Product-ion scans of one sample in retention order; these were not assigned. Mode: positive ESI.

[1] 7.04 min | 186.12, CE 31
<peaks>
77.12;6.5
95.17;8.8
97.12;2.7
100.13;3.3
104.13;9.0
110.14;75.5
111.22;8.1
114.17;3.6
115.16;2.7
120.13;10.1
121.24;2.4
123.16;21.0
125.16;4.5
126.18;9.1
127.15;2.5
138.16;3.2
139.15;16.6
140.12;10.2
141.20;4.8
142.98;24.3
144.15;4.1
146.03;4.2
149.08;5.4
150.31;3.6
151.18;13.3
153.20;5.6
154.14;3.4
157.17;16.5
158.21;7.8
159.14;3.5
167.09;80.3
168.24;68.3
169.07;84.1
170.01;100.0
</peaks>

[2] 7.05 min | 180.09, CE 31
<peaks>
105.13;4.5
108.13;2.6
109.07;2.0
112.08;5.2
121.12;2.1
123.21;2.9
132.28;10.4
133.09;70.5
134.15;74.2
135.13;15.6
137.11;4.9
138.18;4.8
145.02;7.2
147.03;4.5
148.08;3.3
150.94;45.7
152.15;44.2
153.14;3.0
161.01;18.1
162.06;65.8
163.06;100.0
165.17;2.2
</peaks>

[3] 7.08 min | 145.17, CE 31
<peaks>
85.11;43.6
86.18;2.7
98.34;2.3
99.11;26.8
102.02;2.6
103.23;2.8
126.02;2.0
127.08;100.0
</peaks>

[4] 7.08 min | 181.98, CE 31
<peaks>
133.15;50.7
134.14;100.0
135.11;42.3
136.08;7.3
153.28;4.4
154.17;11.0
161.97;3.5
163.20;14.7
163.98;37.7
165.08;3.4
</peaks>

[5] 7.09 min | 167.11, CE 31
<peaks>
81.20;2.3
93.24;3.3
95.24;4.8
97.25;4.8
101.25;3.3
105.08;9.1
107.16;15.3
108.42;3.3
109.07;5.5
111.14;8.9
117.11;2.1
120.09;95.5
121.17;97.5
122.09;6.6
123.08;20.6
124.12;9.7
125.19;11.5
126.13;5.0
130.12;3.7
131.08;4.1
136.15;5.6
137.16;2.3
138.14;31.0
139.12;40.6
140.14;7.9
148.22;20.5
149.05;100.0
150.13;16.6
</peaks>

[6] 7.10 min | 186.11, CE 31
<peaks>
77.07;6.6
95.02;10.0
96.92;3.3
100.13;2.4
104.14;10.4
110.09;64.6
111.11;6.5
115.17;2.5
120.02;14.1
123.19;16.9
125.11;5.4
126.05;6.1
138.16;4.0
139.20;19.7
140.14;10.8
141.13;5.7
142.51;6.8
143.16;13.6
144.00;3.8
146.02;4.6
149.18;5.8
150.20;2.9
151.11;13.1
153.12;6.1
156.48;2.3
157.14;14.6
158.10;7.9
167.12;79.3
168.30;54.8
169.08;74.6
170.10;100.0
</peaks>

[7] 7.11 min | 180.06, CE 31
<peaks>
105.11;4.5
109.20;2.4
112.12;2.1
120.13;2.2
121.18;2.1
123.12;2.4
132.29;8.2
133.15;70.0
134.19;56.4
135.12;15.6
137.06;3.6
138.16;2.3
145.14;4.6
146.97;4.2
147.98;3.3
150.94;36.9
152.08;29.6
161.10;14.9
162.02;63.2
163.07;100.0
165.12;2.9
180.00;2.1
</peaks>

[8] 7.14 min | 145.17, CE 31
<peaks>
85.12;52.2
86.19;2.9
98.34;2.2
99.11;23.9
102.00;2.6
103.24;2.8
127.04;100.0
</peaks>

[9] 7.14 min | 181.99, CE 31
<peaks>
133.16;49.9
134.12;100.0
135.14;40.7
136.12;5.3
153.16;4.1
154.15;8.0
162.06;3.5
163.24;16.8
163.98;33.8
165.09;3.6
</peaks>

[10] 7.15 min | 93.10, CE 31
<peaks>
57.21;13.3
75.08;100.0
</peaks>

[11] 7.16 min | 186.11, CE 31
<peaks>
77.21;5.9
95.08;8.0
97.17;3.2
100.15;2.0
104.18;8.3
110.10;50.9
111.15;6.1
115.16;2.0
120.10;11.8
123.13;16.7
125.14;4.8
126.09;4.7
138.17;5.0
139.13;13.1
140.14;9.5
141.12;2.4
142.97;17.3
144.10;3.0
146.06;3.1
149.20;5.1
150.11;2.1
151.13;10.5
153.10;2.9
157.11;13.7
158.12;6.0
167.10;60.3
168.18;45.0
169.05;65.0
170.04;100.0
</peaks>

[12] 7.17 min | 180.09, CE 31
<peaks>
105.20;5.0
112.27;2.4
121.14;3.1
123.19;3.2
132.18;7.3
133.15;60.8
134.14;62.8
135.18;15.0
137.09;2.8
138.15;3.9
144.21;2.5
145.14;4.6
147.03;2.4
150.93;38.4
152.09;27.9
153.08;2.4
161.21;17.8
162.04;49.5
163.14;100.0
</peaks>

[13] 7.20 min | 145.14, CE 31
<peaks>
85.10;53.4
86.12;4.2
98.22;2.0
99.10;24.7
101.98;2.6
103.13;3.1
127.05;100.0
</peaks>

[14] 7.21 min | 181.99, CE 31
<peaks>
133.14;52.7
134.16;100.0
135.14;43.8
136.19;7.8
140.13;2.1
153.21;3.4
154.12;10.4
161.99;3.5
163.25;15.7
163.97;41.5
165.08;3.3
</peaks>

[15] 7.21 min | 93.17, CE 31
<peaks>
57.22;8.7
75.12;100.0
</peaks>

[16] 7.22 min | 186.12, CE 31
<peaks>
77.06;6.2
95.12;7.4
97.19;2.1
104.17;9.4
109.09;2.3
110.12;60.0
111.11;7.3
114.32;2.9
115.21;2.4
120.09;12.8
123.22;17.7
125.31;2.8
126.21;8.8
127.17;2.4
129.05;2.2
138.25;4.5
139.16;15.8
140.12;12.2
141.04;2.5
142.45;4.8
143.13;15.6
144.17;2.7
146.08;4.3
149.14;4.5
151.16;10.6
153.02;3.1
154.24;2.4
157.07;18.7
158.22;6.5
167.07;75.3
168.31;43.8
169.08;73.4
170.07;100.0
</peaks>

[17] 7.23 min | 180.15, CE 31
<peaks>
104.97;2.4
112.12;3.1
121.21;3.0
123.17;2.2
132.28;7.1
133.15;58.8
134.15;72.3
135.12;14.7
137.15;2.8
138.08;3.3
144.31;2.5
145.08;3.8
150.37;2.7
151.04;24.5
152.08;19.7
153.14;2.6
161.08;12.0
162.03;56.9
163.05;100.0
</peaks>

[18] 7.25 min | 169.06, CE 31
<peaks>
107.13;9.0
109.14;8.4
122.12;2.4
123.12;13.5
125.16;2.2
140.14;4.7
141.21;38.4
150.37;16.6
151.10;100.0
152.19;4.0
</peaks>

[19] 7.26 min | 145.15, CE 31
<peaks>
85.12;61.8
86.13;4.1
98.33;2.7
99.12;22.8
101.99;3.4
103.15;3.3
127.04;100.0
</peaks>

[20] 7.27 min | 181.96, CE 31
<peaks>
133.11;41.9
134.13;100.0
135.10;39.1
136.17;5.1
140.14;2.3
153.14;3.0
154.10;9.9
162.01;2.9
163.02;10.2
163.96;39.3
165.08;3.2
</peaks>

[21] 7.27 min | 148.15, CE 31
<peaks>
88.18;4.5
101.11;9.5
102.10;48.6
129.11;38.3
130.07;100.0
131.14;3.9
</peaks>

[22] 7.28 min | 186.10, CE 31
<peaks>
77.06;6.6
95.14;7.7
97.05;2.8
104.19;10.9
110.10;65.1
111.12;8.4
115.12;2.0
120.05;12.3
123.14;19.2
125.07;3.4
126.07;7.7
127.12;2.2
138.12;3.1
139.14;16.1
140.11;9.4
141.14;4.4
142.46;6.2
143.17;14.4
144.15;3.6
146.03;3.3
149.21;5.7
150.19;3.9
151.14;10.4
153.05;4.8
154.16;2.4
156.46;2.6
157.18;13.7
158.15;5.6
167.07;69.3
168.28;47.9
169.09;84.8
170.02;100.0
</peaks>

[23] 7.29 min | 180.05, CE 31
<peaks>
105.21;3.3
112.18;2.6
119.08;2.5
123.13;2.7
132.31;7.7
133.10;51.4
134.14;42.6
135.20;12.1
137.09;3.0
138.16;3.3
144.18;2.4
145.17;5.0
147.01;2.1
149.06;2.1
150.97;33.0
152.08;33.3
153.12;3.1
160.49;2.8
161.19;15.2
162.04;57.3
163.06;100.0
165.14;2.3
</peaks>

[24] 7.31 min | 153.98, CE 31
<peaks>
71.04;3.2
81.20;2.5
93.20;6.6
95.15;10.7
97.15;2.8
107.10;11.5
108.12;4.0
109.14;20.1
110.13;2.4
111.09;3.2
121.07;5.4
125.09;8.8
126.11;5.8
135.25;67.8
136.01;100.0
137.11;3.9
</peaks>

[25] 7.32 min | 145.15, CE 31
<peaks>
85.12;69.4
86.12;4.8
98.18;2.1
99.16;22.8
101.99;2.7
103.17;3.3
127.02;100.0
</peaks>

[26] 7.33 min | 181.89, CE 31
<peaks>
133.11;45.8
134.16;100.0
135.11;42.6
136.11;5.8
153.26;3.1
154.11;8.2
162.03;3.3
163.19;14.9
164.00;34.1
165.12;2.5
</peaks>

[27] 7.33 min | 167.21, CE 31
<peaks>
81.22;3.0
93.16;2.3
95.18;4.0
97.23;4.7
105.19;7.5
107.19;15.3
108.08;2.9
109.11;7.8
110.41;2.6
111.19;4.7
120.17;56.6
121.17;100.0
122.25;8.5
123.10;19.4
124.13;13.0
125.11;14.6
126.18;5.8
130.16;3.7
131.22;5.9
135.13;2.2
136.11;4.6
137.17;2.4
138.13;14.1
139.12;53.9
140.17;12.0
148.11;8.0
149.07;95.8
150.14;26.2
151.05;3.7
158.35;3.5
</peaks>

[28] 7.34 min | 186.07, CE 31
<peaks>
77.18;7.1
85.18;2.1
95.15;9.8
97.13;2.8
99.96;2.5
104.11;11.5
110.08;76.5
111.11;13.2
114.17;2.2
115.07;2.8
120.12;14.7
123.21;22.2
125.12;6.4
126.08;8.8
127.14;3.0
138.23;7.0
139.13;18.1
140.10;16.1
141.20;5.9
142.32;3.4
143.06;17.9
144.13;4.8
146.05;2.9
149.26;9.6
150.88;15.6
153.21;4.6
154.12;2.4
156.23;2.4
157.11;19.7
158.11;5.8
167.06;100.0
168.24;61.8
169.09;89.8
170.03;95.9
</peaks>

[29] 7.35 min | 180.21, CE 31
<peaks>
105.16;2.2
121.17;2.5
132.17;4.6
133.17;58.4
134.12;84.8
135.12;20.0
137.20;2.6
138.22;3.2
145.00;5.6
151.06;10.3
152.08;19.4
153.05;3.2
161.28;12.4
162.02;47.8
163.07;100.0
</peaks>

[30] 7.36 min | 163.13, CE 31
<peaks>
89.13;30.0
101.02;8.2
103.04;3.3
105.09;5.5
107.14;100.0
116.99;28.7
118.05;3.2
119.03;7.1
121.11;3.7
126.95;4.7
131.13;5.9
132.04;11.0
134.04;8.1
135.06;8.1
136.06;3.5
144.13;6.2
145.15;28.3
145.98;33.0
147.14;2.9
</peaks>

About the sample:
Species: Rattus norvegicus
MS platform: Thermo Q Exactive Orbitrap
Method: positive mode, reversed phase C18-PFP
Material: brain tissue
Sample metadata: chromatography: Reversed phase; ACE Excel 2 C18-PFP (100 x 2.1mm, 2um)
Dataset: Cocaine administration and withdrawal
